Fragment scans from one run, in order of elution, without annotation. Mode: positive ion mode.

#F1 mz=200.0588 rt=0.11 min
54.9849 8
98.9710 100
139.9950 26
158.9886 5
159.0249 15

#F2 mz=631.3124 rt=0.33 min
111.0453 3
155.0683 15
173.0803 16
198.0912 3
199.0967 3
208.1012 4
217.1060 28
261.1324 6
299.1384 28
315.1031 2
316.1524 3
327.1412 3
345.1562 3
371.1588 3
376.1329 3
389.1829 13
433.2041 26
446.0561 3
477.2340 8
513.2073 11
527.7494 3
549.7697 5
561.2393 3
589.2151 3
596.2328 3
596.3111 3
604.7845 3
605.2678 7
613.2268 4
613.2871 3
613.7949 8
614.2268 3
614.2478 3
614.3027 3
625.6429 2
631.3131 100

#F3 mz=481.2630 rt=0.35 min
136.9396 47
202.9700 3
218.9422 30
234.9169 7
284.9739 3
300.9458 31
316.9198 37
382.9497 6
398.9208 6
481.2605 100

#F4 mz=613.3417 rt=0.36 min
112.8947 4
120.9651 2
136.9388 1
186.9949 2
202.9690 10
234.9185 1
268.8299 3
268.9987 5
276.9010 2
284.9724 22
292.8794 5
293.8917 1
308.8543 1
316.9215 2
318.9194 1
334.8924 2
351.0072 2
366.9789 4
432.8279 2
433.0081 2
448.8083 1
448.9791 21
456.8706 1
514.8416 5
514.8669 1
514.9962 2
515.0174 1
515.2026 1
530.8108 1
530.9795 10
531.1135 1
553.2485 2
613.3376 100

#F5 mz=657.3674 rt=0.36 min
112.8946 3
114.8951 1
136.9398 3
218.9418 1
234.9166 3
268.8323 1
276.9006 2
284.9750 1
292.8777 5
294.8725 4
296.8584 1
296.8706 4
308.8530 1
316.9159 1
318.9227 1
332.8812 2
376.8682 1
402.7188 1
411.0420 1
458.8982 1
460.8726 3
492.7771 1
493.2033 1
498.6945 1
558.8625 3
575.2173 4
597.1068 2
597.1826 1
657.3630 100

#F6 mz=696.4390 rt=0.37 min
112.8954 55
114.8918 28
136.9357 33
234.9233 22
260.7625 21
262.7641 24
268.8296 50
270.8297 68
276.9041 27
278.9027 24
286.8056 22
292.8727 100
294.8712 75
360.7294 24
418.6942 37
434.8323 44
440.7357 27
442.7333 28
448.8021 22
458.8724 41
466.7863 33
474.8430 19
500.6930 100
516.6603 54
516.6845 23
516.8386 41
532.8182 26
538.7112 29
540.7177 52
540.8953 22
598.6534 21
598.6754 54
598.6896 20
614.6488 21
679.4114 78
679.4374 26

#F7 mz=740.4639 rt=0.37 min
112.8942 16
136.9420 15
177.1085 7
218.9477 8
222.9888 8
268.8305 19
270.8316 33
272.8264 6
276.9045 11
292.8776 30
294.8712 20
296.8821 6
308.8466 17
316.9212 18
374.8638 9
410.7941 6
468.7845 8
484.7314 11
486.7082 9
496.9083 9
506.7654 7
524.7297 7
530.8022 7
538.8816 6
542.6907 8
544.7229 9
560.6597 6
560.8394 9
642.6307 21
662.2024 7
680.1044 7
680.7192 7
705.3068 13
723.4395 23
740.4560 100

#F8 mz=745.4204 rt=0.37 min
112.8971 5
136.9415 9
218.9431 8
220.9397 5
234.9168 5
276.8972 5
286.8008 6
292.8766 12
294.8709 10
300.9489 8
302.9411 5
310.8481 5
316.9236 7
318.9193 11
332.9012 4
385.0799 5
393.8531 4
398.9290 5
400.9242 5
450.8030 7
466.7853 7
466.9544 6
482.9309 5
483.1829 7
489.8345 4
548.7866 9
556.8546 5
564.7578 4
564.9161 8
564.9394 9
565.8518 4
580.8996 7
647.1943 10
647.2710 11
647.7692 5
745.4138 100

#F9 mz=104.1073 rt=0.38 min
58.0643 26
59.0722 2
60.0804 34
104.1034 100

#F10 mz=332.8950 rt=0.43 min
136.9397 100
234.9168 92
332.8948 36

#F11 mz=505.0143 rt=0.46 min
151.1232 2
172.9721 1
187.0992 9
205.1086 1
267.0699 1
285.0788 2
395.0435 14
469.2321 1
503.4083 1
505.0145 100

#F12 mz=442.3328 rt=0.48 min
59.0512 9
117.0907 9
175.1321 13
233.1736 9
425.3092 100
442.3376 91

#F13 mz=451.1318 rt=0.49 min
155.0717 8
156.0721 3
331.1351 4
355.2689 3
387.1965 3
390.1844 3
395.1057 5
415.3083 2
434.2116 58
451.1311 100

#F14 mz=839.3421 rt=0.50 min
425.1365 40
453.1671 100
839.3416 12

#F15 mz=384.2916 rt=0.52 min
59.0521 6
88.1145 6
89.0606 11
117.0934 6
133.0823 7
173.1556 4
175.1339 4
177.1142 11
247.1332 5
281.1409 4
283.1784 6
313.1826 9
331.1879 11
349.1986 27
349.3125 5
367.2051 15
367.2709 100

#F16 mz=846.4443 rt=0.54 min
119.0852 14
135.0803 5
281.1385 11
415.2104 100
432.2366 48
846.4407 21

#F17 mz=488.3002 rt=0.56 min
74.0980 20
102.1283 10
119.0871 1
135.0808 1
415.2130 4
453.3058 1
471.3219 2
488.3024 100

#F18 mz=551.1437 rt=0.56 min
453.1675 100
551.1425 13

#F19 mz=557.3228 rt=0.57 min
101.1092 5
143.1174 100
143.1533 18
372.2362 6
415.2098 4
437.1919 10
497.2012 16
557.3257 48

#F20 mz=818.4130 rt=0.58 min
119.0849 11
281.1379 6
387.1798 27
404.2069 16
415.2118 100
432.2386 50
818.4105 28

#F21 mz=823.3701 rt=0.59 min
409.1629 25
437.1942 100
823.3680 31

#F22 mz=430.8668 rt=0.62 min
98.9798 4
119.0883 13
133.0643 71
135.0804 11
151.0769 13
261.1165 5
279.1109 10
279.1306 12
280.1274 11
281.1393 11
297.1363 100
320.9201 17
413.1954 4
413.2086 6
414.2028 9
415.2036 15
415.2251 7

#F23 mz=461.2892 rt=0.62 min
119.0854 51
120.0885 28
135.0794 15
136.0833 8
281.1378 6
282.1424 9
415.2115 10
416.2144 100

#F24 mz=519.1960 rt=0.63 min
437.1905 100
519.1974 19

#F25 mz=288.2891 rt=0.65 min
95.0865 2
121.1024 2
135.1146 2
147.1140 2
161.1346 2
207.2092 3
214.2545 2
217.1941 4
225.2229 4
235.2037 7
253.2147 52
271.2264 21
288.2891 100

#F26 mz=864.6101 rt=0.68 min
119.0857 8
281.1369 5
297.1386 12
414.1974 5
415.2104 100
416.2172 26
417.2187 24
431.2047 16
432.2021 6
432.2392 48
433.2266 19
433.2443 7
438.1948 7
449.1916 6
449.2591 5
450.1804 13
450.2005 6
450.2415 18
453.1737 14
726.4482 8

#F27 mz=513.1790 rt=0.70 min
99.0917 6
124.9906 2
185.0127 2
215.0366 3
233.0478 3
245.0376 2
259.0609 3
289.0754 2
319.0866 4
379.1045 6
437.1948 2
453.1600 38
455.1644 2
513.1794 100

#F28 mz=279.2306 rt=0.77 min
98.9756 100
149.0229 20
158.9965 12
159.0332 85
201.0462 19
219.0553 15
219.0917 23
279.2326 8

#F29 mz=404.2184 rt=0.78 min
175.0151 17
275.0680 6
331.1316 60
387.1938 100
404.2184 10

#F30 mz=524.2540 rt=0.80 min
331.1307 12
377.0929 5
387.1950 8
395.1016 18
433.1535 8
451.1645 100
507.2268 8
524.2574 22

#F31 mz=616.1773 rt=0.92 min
133.0851 1
177.1102 1
230.2482 1
459.2810 1
498.1484 1
557.1644 10
599.4372 3
616.1770 100

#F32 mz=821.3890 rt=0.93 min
407.1275 6
407.1833 86
423.1587 14
437.1925 100
453.1676 43
616.1696 5
821.3848 56

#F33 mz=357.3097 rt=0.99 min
59.0618 100
88.1083 4
88.1170 10
89.1120 5
102.1265 6
119.0863 11
130.0766 6
133.0587 7
143.1070 4
145.1046 4
214.9531 14
256.1728 6
283.1098 5
283.1685 4
284.1122 24
297.2357 9
321.2208 14
338.9761 9
340.1781 34
340.2949 5
357.3075 72

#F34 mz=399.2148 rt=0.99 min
100.1107 10
119.0857 73
133.0665 4
135.0796 8
175.0185 4
175.0622 8
180.9751 10
199.0738 16
227.0455 6
235.1470 15
256.9666 21
274.2698 7
283.1158 12
287.0679 24
299.1628 18
317.1147 5
321.2182 7
338.9666 72
339.1939 5
339.2224 6
343.1309 100
381.3179 5

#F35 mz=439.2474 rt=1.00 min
83.0506 5
88.1148 22
101.1118 5
111.0452 13
117.0726 4
119.0844 100
133.0652 13
140.0664 5
145.0980 7
154.9321 5
214.9544 19
229.1235 4
239.1570 4
240.1599 9
254.1241 5
256.9651 7
261.1123 49
263.1282 9
277.1128 5
305.1686 12
352.2249 14
357.2064 5
368.3012 32
386.3243 13
421.2129 6
421.3418 8
439.2514 74

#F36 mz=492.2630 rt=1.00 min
59.0645 4
88.1134 26
102.1295 4
104.1056 5
184.0720 29
251.0417 8
307.1111 5
353.1805 3
362.0283 2
363.1693 25
363.1983 2
419.2366 18
432.1134 3
433.2188 2
457.3231 4
457.3653 10
474.2982 12
475.1693 7
475.2429 17
475.2966 39
492.2643 100

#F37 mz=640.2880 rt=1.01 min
104.1058 3
272.2567 13
282.0372 1
341.1764 10
461.1748 2
477.1690 4
521.1969 2
524.2476 9
564.3021 4
580.2715 28
640.2926 100

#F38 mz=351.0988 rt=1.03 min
84.0839 1
133.0643 3
165.0692 1
193.0638 15
197.1216 2
221.0941 4
231.0867 2
233.0538 5
233.0652 1
233.1003 4
259.0745 2
277.0850 23
295.1039 2
309.1568 2
309.2177 2
319.2217 8
351.0987 100

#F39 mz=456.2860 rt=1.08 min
59.0629 7
60.0653 1
60.0821 1
60.0853 1
88.1130 12
98.0991 1
133.0864 1
156.1372 10
239.1504 1
263.1182 1
263.1346 2
337.2101 1
338.1970 2
344.9426 1
358.9518 1
396.1044 1
397.1859 3
397.2074 4
403.3183 2
421.3229 1
439.2265 1
439.3188 3
456.2878 100

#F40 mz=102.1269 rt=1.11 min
60.0472 71
60.0833 31
102.1283 100

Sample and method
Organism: Rattus norvegicus
Strain: low responder to training (LRT)
Treatment: untrained control
Material: plasma
Sex: Female
Time: 106 week of age
Method: RP LC-QTOF
Dataset: Metabolomics Workbench ST000759 - GNPS - Age and exercise effect on metabolomics in rats
